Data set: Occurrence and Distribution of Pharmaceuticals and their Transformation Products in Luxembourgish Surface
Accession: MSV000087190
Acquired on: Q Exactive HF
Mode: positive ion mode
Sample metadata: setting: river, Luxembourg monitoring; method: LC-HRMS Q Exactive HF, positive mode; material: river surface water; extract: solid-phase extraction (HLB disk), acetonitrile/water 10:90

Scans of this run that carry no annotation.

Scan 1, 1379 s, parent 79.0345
# m/e,RA
63.9979,999
61.0108,347
62.0187,84
62.9901,35

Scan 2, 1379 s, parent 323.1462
# m/e,RA
323.1463,999
255.0587,33
291.1936,32
291.1564,31
143.9477,29
191.7857,27
192.7863,25
303.0506,24
196.1514,24
62.9821,24

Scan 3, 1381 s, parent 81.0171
# m/e,RA
81.0172,999
65.9937,621
63.0067,216
64.0145,48
64.9859,19

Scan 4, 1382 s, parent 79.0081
# m/e,RA
63.9979,999
61.0108,343
62.0186,86
62.9901,35

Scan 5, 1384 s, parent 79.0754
# m/e,RA
63.9979,999
61.0108,342
62.0187,84
62.9901,34

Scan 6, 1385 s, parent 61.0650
# m/e,RA
61.0651,999
61.0844,289
61.0109,265
61.0399,44

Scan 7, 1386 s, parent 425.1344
# m/e,RA
357.1474,999
365.1938,250
281.1363,86

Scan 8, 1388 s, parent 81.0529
# m/e,RA
65.9937,999
81.0530,904
63.0067,342
64.0145,88
64.9859,34

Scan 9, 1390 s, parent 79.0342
# m/e,RA
63.9979,999
61.0108,343
62.0187,83
62.9901,36

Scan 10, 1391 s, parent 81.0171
# m/e,RA
81.0172,999
65.9937,633
63.0067,212
64.0145,51
64.9859,22

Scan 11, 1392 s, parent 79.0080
# m/e,RA
63.9979,999
61.0109,344
62.0187,87
62.9901,35

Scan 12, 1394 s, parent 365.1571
# m/e,RA
365.1554,999
203.0525,314
185.0421,140
307.2723,128
260.0074,60
198.9837,60
172.1645,57
57.0264,52

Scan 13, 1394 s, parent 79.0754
# m/e,RA
63.9979,999
61.0109,350
62.0187,82
62.9901,37

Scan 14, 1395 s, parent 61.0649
# m/e,RA
61.0651,999
61.0844,279
61.0109,200
61.0399,41

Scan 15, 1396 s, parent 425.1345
# m/e,RA
357.1474,999
365.1938,298
281.1362,92
309.1313,28

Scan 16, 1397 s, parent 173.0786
# m/e,RA
159.0134,999
173.0788,590
144.9977,97
130.9821,90
116.9664,60
156.9979,47

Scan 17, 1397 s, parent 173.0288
# m/e,RA
159.0134,999
173.0292,247
144.9978,125
130.9821,88
116.9662,55
156.9979,55

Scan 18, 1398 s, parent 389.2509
# m/e,RA
389.2510,999
357.1472,173
331.2092,8
380.9229,6
70.0711,6
331.0967,6
267.8651,5
254.1141,5
309.2602,5

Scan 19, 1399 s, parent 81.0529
# m/e,RA
65.9937,999
81.0530,962
63.0067,341
64.0145,84
64.9859,31

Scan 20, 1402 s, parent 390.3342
# m/e,RA
360.3240,999
358.1518,118
208.9565,58
252.7590,27
173.8371,27
194.8543,27
131.9332,27
117.0203,26
90.9302,25
206.0027,25
82.9944,25
102.1353,24
82.9471,21
105.1261,20

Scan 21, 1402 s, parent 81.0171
# m/e,RA
81.0172,999
65.9937,618
63.0067,213
64.0145,54
64.9859,20

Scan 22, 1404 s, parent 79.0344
# m/e,RA
63.9979,999
61.0108,347
62.0187,84
62.9901,36

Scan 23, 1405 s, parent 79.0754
# m/e,RA
63.9979,999
61.0108,341
62.0186,84
62.9901,37

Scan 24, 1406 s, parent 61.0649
# m/e,RA
61.0650,999
61.0844,329
61.0109,162
61.0399,45

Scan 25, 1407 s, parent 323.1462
# m/e,RA
323.1461,999
83.0856,33
62.9819,32
168.0981,29
95.0855,28
104.9101,27
204.9712,26
283.2392,25
179.9016,25
73.8988,24
51.9842,23

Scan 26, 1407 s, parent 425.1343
# m/e,RA
357.1474,999
365.1938,473
281.1362,154
309.1306,41
207.0631,31
369.1521,30
322.3105,22
327.1418,22
383.2037,21

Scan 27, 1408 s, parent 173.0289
# m/e,RA
159.0135,999
173.0292,250
144.9978,104
130.9821,91
156.9978,50
116.9666,47

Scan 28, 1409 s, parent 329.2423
# m/e,RA
329.2425,999
129.0181,307
62.9819,114
163.8798,88
274.8779,78
288.3166,77
129.0230,73
295.1685,73
63.8908,64

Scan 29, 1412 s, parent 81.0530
# m/e,RA
81.0530,999
65.9937,853
63.0067,293
64.0145,70
79.0543,35
64.9859,24

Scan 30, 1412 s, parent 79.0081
# m/e,RA
63.9979,999
61.0109,344
62.0187,84
62.9901,35

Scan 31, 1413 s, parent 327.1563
# m/e,RA
327.1568,999
89.0599,88
57.0702,66
144.9346,54
109.1015,52
67.0544,39
133.0860,36
51.0580,35
210.8304,35
127.9141,33
90.9572,33
195.8455,32
64.0443,31
98.9307,31

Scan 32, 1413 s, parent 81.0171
# m/e,RA
81.0171,999
65.9937,581
63.0066,206
64.0145,46
79.0543,22
64.9859,22

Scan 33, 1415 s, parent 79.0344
# m/e,RA
63.9979,999
61.0109,340
62.0187,82
62.9901,37

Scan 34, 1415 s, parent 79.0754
# m/e,RA
63.9979,999
61.0109,346
62.0187,89
62.9901,36

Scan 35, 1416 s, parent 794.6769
# m/e,RA
345.2167,999
233.0916,936
457.3422,755
120.9663,679
251.1015,27

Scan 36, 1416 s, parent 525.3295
# m/e,RA
233.0916,999
120.9663,963
345.2166,663
457.3422,497
90.9769,108
309.2441,37
286.9709,33
247.1323,30
82.9312,30
56.8915,27

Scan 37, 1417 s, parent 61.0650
# m/e,RA
61.0650,999
61.0844,299
61.0109,173
61.0399,40

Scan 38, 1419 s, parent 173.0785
# m/e,RA
159.0134,999
173.0787,565
144.9978,112
130.9820,96
156.9979,70
116.9666,41

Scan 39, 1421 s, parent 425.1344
# m/e,RA
357.1474,999
365.1940,420
281.1361,151
309.1309,34
369.1526,28
207.0631,26

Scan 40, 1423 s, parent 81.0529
# m/e,RA
81.0530,999
65.9937,891
63.0067,337
64.0145,80
64.9859,29
79.0543,20

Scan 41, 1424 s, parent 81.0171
# m/e,RA
81.0172,999
65.9937,623
63.0067,216
64.0145,49
64.9859,19
79.0544,13

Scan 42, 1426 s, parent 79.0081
# m/e,RA
63.9979,999
61.0108,343
62.0187,83
62.9901,36

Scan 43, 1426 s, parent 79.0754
# m/e,RA
63.9979,999
61.0109,335
62.0187,83
62.9901,36

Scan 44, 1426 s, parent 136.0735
# m/e,RA
136.0760,999
76.0033,206
65.0460,192
75.9037,176

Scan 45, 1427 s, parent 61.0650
# m/e,RA
61.0651,999
61.0844,464
61.0109,191
61.0399,49

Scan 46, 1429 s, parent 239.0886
# m/e,RA
239.0894,999
225.0546,68
91.0271,41
61.0100,39

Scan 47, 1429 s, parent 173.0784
# m/e,RA
159.0134,999
173.0788,699
144.9977,107
130.9821,102
156.9977,72
116.9665,54
141.0024,20

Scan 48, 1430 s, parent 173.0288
# m/e,RA
159.0134,999
173.0291,235
130.9821,99
144.9977,95
156.9977,76
116.9665,51

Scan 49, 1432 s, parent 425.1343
# m/e,RA
357.1472,999
365.1937,580
281.1363,200
309.1314,61
207.0632,34
322.3107,30
383.2047,29
327.1419,21
369.1520,20

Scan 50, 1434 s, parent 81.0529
# m/e,RA
65.9937,999
81.0529,990
63.0067,361
64.0145,90
64.9859,36
79.0543,24

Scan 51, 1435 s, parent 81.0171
# m/e,RA
81.0172,999
65.9937,635
63.0067,226
64.0145,53
64.9859,21
79.0542,15

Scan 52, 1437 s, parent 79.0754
# m/e,RA
63.9979,999
61.0108,341
62.0187,84
62.9901,33

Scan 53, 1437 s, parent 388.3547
# m/e,RA
388.3553,999
208.9531,118
89.0599,85
275.9504,55
243.8561,53
169.1822,51
200.2570,50
66.0270,47
74.0011,45

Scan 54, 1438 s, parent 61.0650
# m/e,RA
61.0650,999
61.0844,503
61.0109,203
61.0399,51

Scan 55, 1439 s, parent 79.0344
# m/e,RA
63.9979,999
61.0109,341
62.0187,85
62.9901,36

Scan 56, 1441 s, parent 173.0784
# m/e,RA
159.0134,999
173.0788,718
144.9977,109
130.9820,104
116.9662,48
156.9977,47
111.0441,20

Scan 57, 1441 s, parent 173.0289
# m/e,RA
159.0134,999
173.0292,256
144.9978,99
130.9820,84
156.9978,62
116.9664,43

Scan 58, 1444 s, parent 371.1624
# m/e,RA
371.1631,999
268.2640,140
91.0575,85
285.0097,42
339.0998,31
89.0598,26
73.0470,25
62.9818,20
223.8975,19
147.0087,19
338.8453,19
244.9593,18
65.0049,18

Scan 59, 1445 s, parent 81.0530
# m/e,RA
81.0530,999
65.9937,816
63.0067,271
64.0145,68
64.9859,29
79.0544,18

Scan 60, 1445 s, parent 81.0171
# m/e,RA
81.0172,999
65.9937,596
63.0067,212
64.0145,51
64.9859,21
79.0544,14

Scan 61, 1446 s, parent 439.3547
# m/e,RA
371.1631,999
407.3288,174
439.3536,80
81.0700,33
109.1011,30
379.1734,28
71.0855,25
327.0783,25
259.3261,24
212.9485,23
80.9740,23
118.9873,23
181.8838,22
52.9624,21
296.2356,21

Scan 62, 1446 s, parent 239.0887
# m/e,RA
239.0896,999
211.0120,66
199.0451,41
95.9314,40
215.0434,38

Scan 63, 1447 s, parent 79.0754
# m/e,RA
63.9979,999
61.0108,339
62.0187,82
62.9901,36

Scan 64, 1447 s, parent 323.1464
# m/e,RA
323.1458,999
62.9819,68
242.8498,31

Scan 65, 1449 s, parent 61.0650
# m/e,RA
61.0651,999
61.0844,519
61.0109,186
61.0400,44

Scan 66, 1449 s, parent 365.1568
# m/e,RA
365.1553,999
203.0534,220
183.0064,146
185.0422,122
307.2714,90
126.0528,69
75.9591,59
172.1749,58
259.2788,55
178.7904,52
211.8333,52
182.0001,50
164.1304,45

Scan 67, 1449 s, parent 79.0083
# m/e,RA
63.9979,999
61.0109,341
62.0187,85
62.9901,35

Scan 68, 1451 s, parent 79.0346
# m/e,RA
63.9979,999
61.0109,346
62.0187,84
62.9901,34

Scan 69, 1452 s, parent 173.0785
# m/e,RA
159.0135,999
173.0788,604
144.9977,87
130.9821,85
156.9980,57
116.9664,36

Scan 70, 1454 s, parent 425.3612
# m/e,RA
425.3605,999
365.1939,437
357.1473,368
281.1363,135
309.1313,46
327.1408,36
207.0631,27
322.3104,25
369.1527,25
71.0856,21
57.0701,18
95.0858,12
383.2039,11
85.1012,10

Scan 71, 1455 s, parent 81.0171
# m/e,RA
81.0172,999
65.9937,611
63.0066,220
64.0145,56
64.9858,21
79.0543,17

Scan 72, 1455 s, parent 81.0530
# m/e,RA
81.0530,999
65.9937,729
63.0067,261
64.0145,53
64.9860,25
79.0543,22

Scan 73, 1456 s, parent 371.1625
# m/e,RA
371.1631,999
268.2635,93
89.0599,43
91.0576,30
73.0470,25
285.0100,24
139.9308,13
155.8325,12
336.3335,12
147.8849,12
146.1189,11
212.9279,11
265.2353,11

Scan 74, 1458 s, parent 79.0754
# m/e,RA
63.9979,999
61.0109,343
62.0187,85
62.9901,36
